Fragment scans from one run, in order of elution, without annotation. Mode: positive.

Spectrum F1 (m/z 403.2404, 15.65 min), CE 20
strong (>30%): 55.054 128.062 136.047 184.070 203.000 210.020 283.256 289.122 324.152 403.239
medium (5-30%): 59.080 62.074 69.056 125.947 207.074 237.132 254.164 268.871 315.679 322.189 340.379 345.951

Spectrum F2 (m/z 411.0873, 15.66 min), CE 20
strong (>30%): 44.012 57.069 142.935 184.066 212.125 227.119 264.265 270.108 330.158 411.089
medium (5-30%): 250.275 266.107 281.202 309.831 362.803 398.013

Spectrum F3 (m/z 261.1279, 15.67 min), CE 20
strong (>30%): 43.020 57.070 261.125
medium (5-30%): 43.944 45.066 115.132 174.824 193.085 215.942 224.033

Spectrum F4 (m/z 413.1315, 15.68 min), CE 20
strong (>30%): 45.031 55.067 121.022 128.068 142.934 227.126 228.179 242.171 263.231 271.149 301.142 382.255
medium (5-30%): 104.101 142.949 184.077 191.812 197.781 229.193 254.192 339.260 396.418 413.136

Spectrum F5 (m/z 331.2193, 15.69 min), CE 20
strong (>30%): 45.033 314.079 331.216
medium (5-30%): 87.997 102.857 189.029 259.889 266.968

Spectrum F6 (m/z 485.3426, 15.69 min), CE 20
strong (>30%): 45.032 46.036 61.038 91.054 103.055 177.107 251.074 271.152 291.227 299.144 314.271 359.202 424.299
medium (5-30%): 123.985 172.022 175.998 176.032 212.084 227.853 246.123 251.737 316.201

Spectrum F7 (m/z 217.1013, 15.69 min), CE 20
strong (>30%): 64.080 69.877 73.935 129.026 129.059 145.856 165.877 169.974 205.791 209.123

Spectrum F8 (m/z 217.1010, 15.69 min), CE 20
strong (>30%): 62.055 77.038 110.996 121.887 141.959 175.024

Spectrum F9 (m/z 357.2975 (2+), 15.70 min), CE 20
strong (>30%): 44.049 45.032 45.058 60.082 82.065 86.096 136.230 184.072 262.249 264.265 265.270 296.218 320.253 359.217
medium (5-30%): 41.161 81.924 84.726 87.443 100.719 101.138 131.167 151.792

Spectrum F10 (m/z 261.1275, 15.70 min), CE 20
strong (>30%): 60.365 85.712 98.096 98.587 99.245 133.307 161.549 173.194 184.305 211.731

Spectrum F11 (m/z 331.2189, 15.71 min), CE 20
strong (>30%): 87.054 253.106 286.155 331.215
medium (5-30%): 53.010 77.082 115.909 212.072 227.929 319.826

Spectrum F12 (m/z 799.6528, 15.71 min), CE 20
strong (>30%): 184.071
medium (5-30%): 186.070 799.658
weak (<5%): 136.046 166.059 195.002 225.954 314.285 320.223 465.377 540.414 652.597 661.601 719.907 729.575 756.285 776.585 782.125 782.586 786.722 797.511 797.634

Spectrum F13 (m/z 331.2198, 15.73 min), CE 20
strong (>30%): 78.869 159.969 194.220 251.278 267.127 327.150 331.217

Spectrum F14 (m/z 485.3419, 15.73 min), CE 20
strong (>30%): 45.032 133.108 136.963 147.077 209.114 271.153 359.199 454.811
medium (5-30%): 92.984 121.128 156.869 212.872 221.970 249.947 326.386 368.181 406.179 423.105 426.046 433.510 455.861 456.808

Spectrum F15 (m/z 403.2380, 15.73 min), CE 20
strong (>30%): 43.053 56.047 159.117 403.238
medium (5-30%): 57.078 86.093 123.043 123.116 167.012 184.070 185.129 249.085 264.264 277.099 302.139 322.140 358.306
weak (<5%): 51.918 104.997 203.919 232.237 244.213

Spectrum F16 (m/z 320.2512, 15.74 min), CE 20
strong (>30%): 320.250
medium (5-30%): 56.051 233.112
weak (<5%): 67.023 101.956 138.845 150.818 200.255 230.194 268.938 274.717

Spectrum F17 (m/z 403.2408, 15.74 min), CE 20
strong (>30%): 43.054 184.073 403.235
medium (5-30%): 53.932 118.979 170.902 182.931 202.997 211.220 215.780 265.982 298.247 316.196 322.131 322.282 348.204 376.857 382.404 389.198 398.832

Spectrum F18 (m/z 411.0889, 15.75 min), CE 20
strong (>30%): 41.038 142.936 411.086
medium (5-30%): 62.976 143.015 181.025 184.884 206.150 253.003 303.036 304.784 309.284 353.404 361.774 396.932

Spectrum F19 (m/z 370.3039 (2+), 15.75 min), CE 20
strong (>30%): 43.056 45.033 55.053 119.083 184.072
medium (5-30%): 41.039 57.069 59.058 61.039 61.053 73.046 133.084 133.097 145.100 147.116 149.019 207.981 253.195 262.249 268.263 355.067 372.279

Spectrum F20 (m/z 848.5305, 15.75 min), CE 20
strong (>30%): 135.114 146.979 218.153 259.950 302.863 310.108 390.221 478.361 577.519 597.477 598.488 721.460 723.458 723.480 749.469 751.052 780.594 781.546 782.558 792.583 806.574 846.620

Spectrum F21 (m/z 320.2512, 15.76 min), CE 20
strong (>30%): 320.252
medium (5-30%): 67.037 112.965
weak (<5%): 53.010 88.941 116.058 155.839 182.925 226.849 306.190

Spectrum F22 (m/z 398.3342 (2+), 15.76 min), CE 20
strong (>30%): 45.032 55.053 71.084 124.998 184.072 264.266
medium (5-30%): 41.038 43.055 60.079 85.099 86.095 121.064 166.061 184.685 185.078 208.200 222.955 263.254 267.265 318.102 401.258 529.406

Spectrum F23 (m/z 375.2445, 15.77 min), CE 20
strong (>30%): 375.246
medium (5-30%): 127.036 296.124
weak (<5%): 45.072 79.051 112.954 121.003 129.069 168.949 184.072 199.846 215.185 225.237 240.007 260.061 262.055

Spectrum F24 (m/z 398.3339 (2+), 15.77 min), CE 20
strong (>30%): 184.070
medium (5-30%): 41.037 43.053 45.033 46.842 57.069 60.085 69.072 93.069 124.996 135.116 165.088 188.105 247.201 250.255 261.897 262.252 264.269 291.224 380.383 382.401 400.180

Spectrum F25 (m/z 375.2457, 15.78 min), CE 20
strong (>30%): 375.245
medium (5-30%): 60.045 71.049
weak (<5%): 48.927 59.979 163.023 171.807 174.137 184.220 212.776 229.755 233.199 237.966 240.007 266.085 365.962

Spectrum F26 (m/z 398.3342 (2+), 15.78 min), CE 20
strong (>30%): 57.069 184.071
medium (5-30%): 41.038 45.032 53.038 54.692 57.023 61.038 67.053 71.085 80.048 99.079 125.002 178.117 224.170 262.250 264.262 265.268 266.277 369.435 382.399 448.332

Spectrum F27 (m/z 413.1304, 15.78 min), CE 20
strong (>30%): 43.054 71.082 87.101 121.062 121.090 142.935 162.942 165.086 184.069 209.117 228.124 278.282 321.253 339.260 354.100 357.140
medium (5-30%): 62.969 129.903 197.913 221.858 226.219 413.129

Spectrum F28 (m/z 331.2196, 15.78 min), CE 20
strong (>30%): 57.068 271.146 331.221
medium (5-30%): 91.054 115.102 141.856 246.019 282.128 303.999

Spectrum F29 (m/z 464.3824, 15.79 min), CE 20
strong (>30%): 464.382
medium (5-30%): 53.000 124.996 291.116 292.217 353.262 425.241 428.235
weak (<5%): 41.051 55.013 58.079 59.975 117.066 154.900 170.968 198.121 204.045 235.221 247.149 337.959 380.417 422.423

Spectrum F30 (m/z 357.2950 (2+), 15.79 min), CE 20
strong (>30%): 184.072
medium (5-30%): 41.850 43.053 57.068 73.454 86.525 88.020 94.072 131.868 136.887 180.299 185.763 208.935 222.420 222.969 234.463 275.911 288.158 301.303 359.119 363.528 374.998

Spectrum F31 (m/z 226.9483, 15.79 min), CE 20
strong (>30%): 45.033 57.070 70.065 91.052
medium (5-30%): 54.411 55.066 57.505 67.642 74.284 113.985 118.200 135.069 137.300 144.920 146.086 147.990 150.112 169.497 199.477 224.558

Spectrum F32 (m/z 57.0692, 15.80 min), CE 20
strong (>30%): 43.984 52.152

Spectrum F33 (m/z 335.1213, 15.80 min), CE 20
strong (>30%): 55.054 246.988 335.124
medium (5-30%): 52.974 85.003 103.026 109.980 235.070 253.976 318.854

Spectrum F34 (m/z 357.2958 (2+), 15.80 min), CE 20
strong (>30%): 45.036 60.081 73.045 158.022 184.071 359.216
medium (5-30%): 44.217 59.712 115.586 120.039 141.512 152.015 154.297 165.974 185.072 194.674 196.637 236.243 288.414 310.249 354.516 381.659

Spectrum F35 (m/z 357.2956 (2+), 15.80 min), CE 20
strong (>30%): 43.816 57.070 58.064 59.988 96.098 116.052 184.068 264.262 359.219
medium (5-30%): 43.056 45.055 52.399 54.766 64.074 69.703 70.409 84.136 91.548 98.479 110.402 111.115 115.436

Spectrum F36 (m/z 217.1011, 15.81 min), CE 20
strong (>30%): 57.068
medium (5-30%): 41.766 78.734 83.121 122.373 163.344 214.128

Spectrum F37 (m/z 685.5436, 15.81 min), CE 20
strong (>30%): 50.044 215.175 317.203 319.221 413.905 416.741 432.831 461.262 537.854 557.281 685.540
medium (5-30%): 55.915 79.896 85.888 186.074 201.159 270.973 318.207 542.486 575.366 589.489 606.369

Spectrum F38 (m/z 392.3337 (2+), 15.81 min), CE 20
strong (>30%): 43.053 71.086 86.097 184.071 262.250
medium (5-30%): 44.072 57.070 57.075 60.081 65.038 73.046 124.996 149.021 165.058 170.908 206.513 251.253 261.235 263.252 264.264 306.224 616.520

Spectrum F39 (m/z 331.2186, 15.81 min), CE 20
strong (>30%): 47.035 260.109 331.222
medium (5-30%): 182.874 214.955 228.285 282.318 288.927 306.746

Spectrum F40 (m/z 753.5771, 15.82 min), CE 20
strong (>30%): 184.070 753.574
medium (5-30%): 86.095 128.164 142.079 146.981 153.887 239.231 308.298 312.292 361.265 366.320 369.347 568.497 570.519 572.528 687.555 693.495 695.503 721.459 751.524 751.568

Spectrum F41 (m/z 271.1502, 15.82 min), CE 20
strong (>30%): 45.032 135.000 254.243
medium (5-30%): 86.035 111.847 131.873 207.234 216.071 252.875 262.238

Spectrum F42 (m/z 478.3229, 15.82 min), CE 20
strong (>30%): 57.068 302.139 311.287
medium (5-30%): 50.908 53.386 61.352 86.035 153.001 157.638 169.786 184.420 191.784 213.997 254.442 297.735 308.328 324.339 367.157 445.292 447.976 452.495 459.978

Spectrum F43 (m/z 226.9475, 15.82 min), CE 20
strong (>30%): 43.057 45.032 57.068 89.060
medium (5-30%): 45.406 48.077 52.791 64.656 78.334 78.780 86.701 97.285 114.144 122.224 130.680 143.678 149.324 158.986 169.461 177.427 203.036

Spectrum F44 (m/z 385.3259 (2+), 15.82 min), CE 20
strong (>30%): 184.070 265.267
medium (5-30%): 57.069 124.996 185.072 262.251 264.265 335.094 335.151 340.352
weak (<5%): 40.711 41.850 64.373 79.900 98.245 105.083 119.459 136.006 149.585 157.310 184.630 215.146

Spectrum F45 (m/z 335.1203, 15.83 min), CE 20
strong (>30%): 40.961 179.066 184.984 259.861
medium (5-30%): 93.129 100.036 101.006 123.880 208.161 223.803 244.267 250.780 301.042 308.129 329.197

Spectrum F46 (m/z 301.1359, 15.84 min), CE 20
strong (>30%): 43.052 43.058 165.012
medium (5-30%): 143.040 175.852 273.764 295.807

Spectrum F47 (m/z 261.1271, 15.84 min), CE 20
strong (>30%): 73.027 121.013 162.018 211.889
medium (5-30%): 93.020 129.053 157.863 199.189 207.784 253.195

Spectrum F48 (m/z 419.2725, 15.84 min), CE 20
strong (>30%): 419.271
medium (5-30%): 43.054 57.067 153.019 208.004 215.003 231.046 272.977 293.136
weak (<5%): 99.095 166.142 168.821 258.975 325.949 382.799 396.105

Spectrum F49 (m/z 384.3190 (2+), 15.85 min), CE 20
strong (>30%): 41.038 134.701 184.070 236.235 263.252 264.263 304.180 340.357
medium (5-30%): 72.258 94.908 114.940 138.599 139.593 145.356 162.754 164.068 171.609 183.129 196.734 215.894 282.823 293.441

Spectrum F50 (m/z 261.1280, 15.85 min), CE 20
strong (>30%): 261.126
medium (5-30%): 56.994 109.911 112.052 134.999 177.134 201.775 202.181 206.875 227.744 247.228

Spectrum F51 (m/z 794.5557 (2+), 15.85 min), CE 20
strong (>30%): 184.070 780.539 796.511
medium (5-30%): 125.002 146.983 162.954 535.419 543.377 596.535 603.537 621.475 626.567 652.586 754.578 781.557 781.602 782.562 787.635 792.472 794.553 804.541 834.644

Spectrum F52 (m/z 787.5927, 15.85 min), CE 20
strong (>30%): 184.070
medium (5-30%): 185.075 787.591
weak (<5%): 124.997 785.636

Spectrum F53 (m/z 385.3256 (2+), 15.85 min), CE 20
strong (>30%): 57.069 124.999 184.072 185.075 264.266
medium (5-30%): 55.054 59.393 69.068 98.982 244.665 262.248 664.434
weak (<5%): 43.650 50.727 52.946 58.139 74.947 78.588 85.247 97.499 98.859 102.405

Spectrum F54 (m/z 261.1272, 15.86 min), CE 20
strong (>30%): 57.069 59.030 261.128
medium (5-30%): 60.928 62.011 89.038 124.898 126.108 173.082

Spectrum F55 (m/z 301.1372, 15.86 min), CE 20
strong (>30%): 40.944 75.895 170.886 173.033 178.077 183.146 185.194 207.873 241.866 294.273

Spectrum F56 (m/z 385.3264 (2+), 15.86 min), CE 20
strong (>30%): 184.070 264.262
medium (5-30%): 57.072 185.095 263.257 282.138 340.347 345.136 349.112
weak (<5%): 47.279 65.694 74.162 85.337 90.670 92.149 108.610 113.824 117.730 118.321 149.770 164.394 166.773

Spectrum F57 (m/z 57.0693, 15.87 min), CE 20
strong (>30%): 46.865

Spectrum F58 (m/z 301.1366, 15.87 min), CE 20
strong (>30%): 57.069 85.028 107.048 182.990 253.268 301.138
medium (5-30%): 76.078 82.118 204.256 217.928 225.775 240.240 262.075 263.767 286.086 290.227

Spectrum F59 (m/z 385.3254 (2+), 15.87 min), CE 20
strong (>30%): 55.053 60.044 184.070 262.250 264.266
medium (5-30%): 42.350 46.495 47.389 54.675 62.560 63.800 64.871 70.569 78.201 81.996 95.071 126.461 166.061 265.284 305.078 387.246 753.854

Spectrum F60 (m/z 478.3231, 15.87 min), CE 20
strong (>30%): 164.915 177.015 302.789 343.182 419.250 447.270 466.399 476.289 478.323
medium (5-30%): 73.006 93.102 99.034 180.096 193.817 208.034 221.072 234.838 241.802 245.876 245.970 252.143 262.294

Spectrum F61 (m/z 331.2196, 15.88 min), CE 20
strong (>30%): 69.072 81.069 138.044 313.271
medium (5-30%): 121.062 154.938 175.173 231.892 232.976 241.257 257.863 260.916 264.130 277.103 278.025 279.741 331.219

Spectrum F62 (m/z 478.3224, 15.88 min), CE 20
strong (>30%): 58.067 258.923 304.400 478.323
medium (5-30%): 55.202 61.824 65.258 71.278 76.828 106.011 113.449 126.928 163.647 179.944 188.328 203.542 245.733 254.076 281.284 290.811 302.065 311.516

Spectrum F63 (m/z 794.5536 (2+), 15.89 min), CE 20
strong (>30%): 184.072 780.543 796.515 804.543
medium (5-30%): 43.054 71.071 71.082 86.097 146.980 153.122 506.352 612.492 725.555 758.548 761.352 770.063 782.555 794.561 806.551 809.575 811.585 832.567

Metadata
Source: Homo sapiens
MS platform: Bruker TIMS tof MS
Study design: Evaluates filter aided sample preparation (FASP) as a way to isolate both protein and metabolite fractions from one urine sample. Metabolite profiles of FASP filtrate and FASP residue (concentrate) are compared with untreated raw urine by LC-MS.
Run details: extract: untreated raw urine; material: urine; chromatography: Reversed phase; Bruker Intensity Solo 1.8 C18-2 (2.1 × 100 mm 1.8 μm 90 Å); sample source: Urine; factor: Metabolite peak Area
Data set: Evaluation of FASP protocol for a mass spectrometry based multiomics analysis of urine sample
